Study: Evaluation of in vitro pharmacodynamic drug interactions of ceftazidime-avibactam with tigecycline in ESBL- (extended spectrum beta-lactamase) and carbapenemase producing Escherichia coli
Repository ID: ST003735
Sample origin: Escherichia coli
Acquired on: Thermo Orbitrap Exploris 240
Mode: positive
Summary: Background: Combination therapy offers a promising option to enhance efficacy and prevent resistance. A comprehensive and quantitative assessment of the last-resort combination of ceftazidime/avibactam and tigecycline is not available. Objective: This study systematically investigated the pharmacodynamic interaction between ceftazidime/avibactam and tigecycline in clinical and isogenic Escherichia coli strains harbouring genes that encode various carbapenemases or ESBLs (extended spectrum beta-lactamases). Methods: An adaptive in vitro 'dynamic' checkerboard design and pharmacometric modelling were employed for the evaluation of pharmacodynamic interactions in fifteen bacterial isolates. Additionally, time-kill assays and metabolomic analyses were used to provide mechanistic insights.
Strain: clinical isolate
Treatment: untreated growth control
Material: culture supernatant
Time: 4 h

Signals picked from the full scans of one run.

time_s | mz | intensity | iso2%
322 | 424.207 | 2.1e6 | -
323 | 610.307 | 1.1e6 | -
323 | 412.184 | 7.5e5 | -
323 | 588.359 | 6.9e5 | -
323 | 580.333 | 6.1e5 | -
324 | 534.349 | 4.4e6 | -
324 | 70.065 | 3.6e6 | -
324 | 638.422 | 3.6e6 | 10
324 | 601.391 | 1.5e6 | -
324 | 228.163 | 8.9e5 | -
324 | 497.271 | 7.7e5 | -
324 | 356.218 | 7.1e5 | -
324 | 183.149 | 5.6e5 | -
325 | 173.128 | 2.2e6 | -
325 | 115.086 | 2.1e6 | -
325 | 577.337 | 9.8e5 | -
325 | 691.422 | 9.7e5 | -
325 | 559.380 | 7.5e5 | -
325 | 132.108 | 7.4e5 | -
325 | 618.323 | 7.4e5 | -
325 | 642.417 | 6.3e5 | -
326 | 92.110 | 4.9e6 | -
326 | 546.349 | 3.8e6 | -
326 | 182.092 | 1.6e6 | -
326 | 229.167 | 1.4e6 | -
326 | 106.050 | 7.8e5 | -
327 | 479.297 | 6.2e6 | -
327 | 211.144 | 5.4e6 | -
327 | 178.086 | 3.2e6 | -
327 | 673.352 | 2.8e6 | 15
327 | 209.103 | 2.8e6 | -
327 | 629.386 | 2.0e6 | -
327 | 300.191 | 1.4e6 | -
327 | 257.160 | 1.3e6 | -
327 | 350.147 | 9.7e5 | -
327 | 691.315 | 7.1e5 | -
327 | 138.115 | 6.6e5 | -
328 | 657.378 | 5.6e6 | 9
328 | 453.210 | 2.6e6 | -
328 | 169.133 | 5.6e5 | -
329 | 437.236 | 1.8e6 | -
329 | 384.158 | 1.6e6 | -
329 | 197.128 | 1.4e6 | -
329 | 566.321 | 1.4e6 | -
329 | 319.199 | 9.7e5 | -
329 | 667.368 | 8.1e5 | -
329 | 457.263 | 7.8e5 | -
329 | 603.370 | 5.9e5 | -
329 | 587.375 | 5.3e5 | -
330 | 70.065 | 3.4e6 | -
330 | 429.270 | 2.6e6 | -
330 | 72.079 | 7.4e5 | -
330 | 80.049 | 5.5e5 | -
331 | 164.070 | 4.9e6 | -
331 | 116.082 | 2.9e6 | -
331 | 132.105 | 2.4e6 | -
331 | 221.092 | 1.7e6 | -
331 | 156.042 | 1.3e6 | -
331 | 132.106 | 1.3e6 | -
331 | 634.343 | 1.2e6 | -
331 | 86.098 | 1.2e6 | -
331 | 677.407 | 1.1e6 | -
331 | 132.081 | 1.1e6 | -
331 | 226.147 | 7.7e5 | -
331 | 132.109 | 6.0e5 | -
332 | 233.160 | 5.2e6 | -
332 | 612.359 | 1.2e6 | -
333 | 360.213 | 6.4e6 | -
333 | 343.234 | 1.2e6 | -
333 | 330.202 | 7.4e5 | -
333 | 430.274 | 6.8e5 | -
333 | 215.132 | 6.7e5 | -
333 | 574.343 | 6.1e5 | -
333 | 209.128 | 5.1e6 | -
333 | 394.197 | 1.6e6 | -
333 | 640.402 | 1.0e6 | -
333 | 537.339 | 6.4e5 | -
334 | 159.076 | 9.6e5 | -
334 | 585.360 | 8.5e5 | -
335 | 120.081 | 6.3e6 | -
335 | 227.152 | 1.4e6 | -
335 | 588.302 | 9.1e5 | -
336 | 575.321 | 1.2e6 | -
336 | 669.359 | 1.1e6 | -
336 | 322.176 | 7.3e5 | -
336 | 274.187 | 5.7e5 | -
337 | 444.212 | 5.4e6 | 6
337 | 72.081 | 2.4e6 | -
337 | 212.139 | 1.8e6 | -
337 | 603.349 | 5.7e5 | -
338 | 296.162 | 6.2e5 | -
338 | 417.213 | 5.6e5 | -
339 | 596.339 | 2.1e6 | -
339 | 589.322 | 9.5e5 | -
339 | 408.212 | 6.6e5 | -
339 | 644.331 | 5.3e5 | -
340 | 150.058 | 2.9e6 | -
340 | 87.100 | 2.0e6 | -
340 | 344.192 | 8.4e5 | -
341 | 521.260 | 7.7e5 | -
342 | 70.065 | 3.0e6 | -
342 | 132.065 | 9.6e5 | -
344 | 120.081 | 4.4e6 | -
344 | 452.250 | 3.1e6 | -
345 | 227.102 | 4.8e6 | -
345 | 488.318 | 2.4e6 | -
345 | 358.161 | 1.2e6 | -
345 | 255.158 | 8.1e5 | -
345 | 297.155 | 6.4e5 | -
345 | 118.103 | 6.3e5 | -
346 | 257.147 | 1.0e6 | -
346 | 454.265 | 9.4e5 | -
346 | 118.090 | 5.9e5 | -
347 | 378.202 | 3.3e6 | -
347 | 377.185 | 2.4e6 | -
347 | 228.106 | 6.2e5 | -
349 | 205.097 | 5.5e6 | -
349 | 314.218 | 4.6e6 | -
349 | 546.349 | 3.9e6 | -
349 | 118.069 | 5.1e5 | -
350 | 431.297 | 3.3e6 | -
350 | 237.123 | 2.1e6 | -
350 | 215.097 | 1.9e6 | -
350 | 577.297 | 1.4e6 | -
350 | 592.333 | 9.4e5 | -
350 | 140.068 | 6.5e5 | -
350 | 649.412 | 6.1e5 | -
352 | 356.158 | 2.3e6 | -
352 | 441.234 | 2.2e6 | -
352 | 340.184 | 1.6e6 | -
352 | 329.149 | 1.3e6 | -
352 | 447.223 | 1.2e6 | -
352 | 253.095 | 1.1e6 | -
352 | 320.163 | 7.0e5 | -
353 | 141.066 | 2.7e6 | -
353 | 588.359 | 1.8e6 | -
353 | 429.270 | 1.8e6 | -
353 | 169.133 | 1.4e6 | -
353 | 237.120 | 1.3e6 | -
353 | 547.353 | 1.1e6 | -
353 | 228.417 | 9.2e5 | -
353 | 74.060 | 5.6e5 | -
354 | 70.064 | 4.9e6 | -
354 | 374.228 | 4.6e6 | -
354 | 215.182 | 2.2e6 | -
354 | 296.168 | 1.6e6 | -
354 | 502.323 | 1.4e6 | -
354 | 603.370 | 1.3e6 | -
354 | 611.375 | 1.1e6 | -
355 | 348.203 | 1.1e6 | -
355 | 215.152 | 1.1e6 | -
355 | 435.200 | 6.8e5 | -
355 | 308.158 | 6.1e5 | -
356 | 500.307 | 2.7e6 | -
356 | 182.081 | 1.6e6 | -
356 | 288.191 | 1.6e6 | -
356 | 574.344 | 1.6e6 | -
356 | 512.271 | 5.9e5 | -
357 | 566.316 | 1.3e6 | -
357 | 144.102 | 1.2e6 | -
357 | 273.155 | 9.7e5 | -
357 | 352.186 | 8.2e5 | -
357 | 136.076 | 7.4e5 | -
357 | 559.344 | 7.3e5 | -
357 | 370.173 | 7.2e5 | -
357 | 324.132 | 7.2e5 | -
358 | 488.307 | 3.3e6 | -
358 | 495.281 | 2.3e6 | -
358 | 302.150 | 1.6e6 | -
358 | 617.385 | 7.3e5 | -
358 | 427.255 | 6.4e5 | -
358 | 217.097 | 6.1e5 | -
359 | 76.076 | 4.7e6 | -
359 | 274.176 | 2.5e6 | -
359 | 61.010 | 9.0e5 | -
359 | 630.316 | 8.1e5 | -
359 | 213.160 | 5.6e5 | -
359 | 354.199 | 5.5e5 | -
359 | 131.118 | 3.0e6 | -
359 | 397.244 | 2.1e6 | -
359 | 344.145 | 8.0e5 | -
359 | 247.098 | 7.1e5 | -
359 | 114.091 | 5.4e5 | -
360 | 357.213 | 4.4e6 | -
360 | 543.313 | 1.5e6 | -
360 | 247.101 | 1.0e6 | -
361 | 173.128 | 5.2e6 | -
361 | 578.321 | 2.7e6 | -
361 | 72.081 | 2.2e6 | -
361 | 248.110 | 1.1e6 | -
361 | 681.383 | 9.6e5 | -
361 | 643.347 | 8.7e5 | -
361 | 603.316 | 7.0e5 | -
361 | 706.379 | 6.1e5 | -
362 | 201.123 | 6.6e6 | -
362 | 471.281 | 5.1e6 | -
362 | 471.292 | 1.7e6 | -
362 | 358.160 | 1.3e6 | -
362 | 376.152 | 6.0e5 | -
362 | 61.778 | 5.7e5 | -
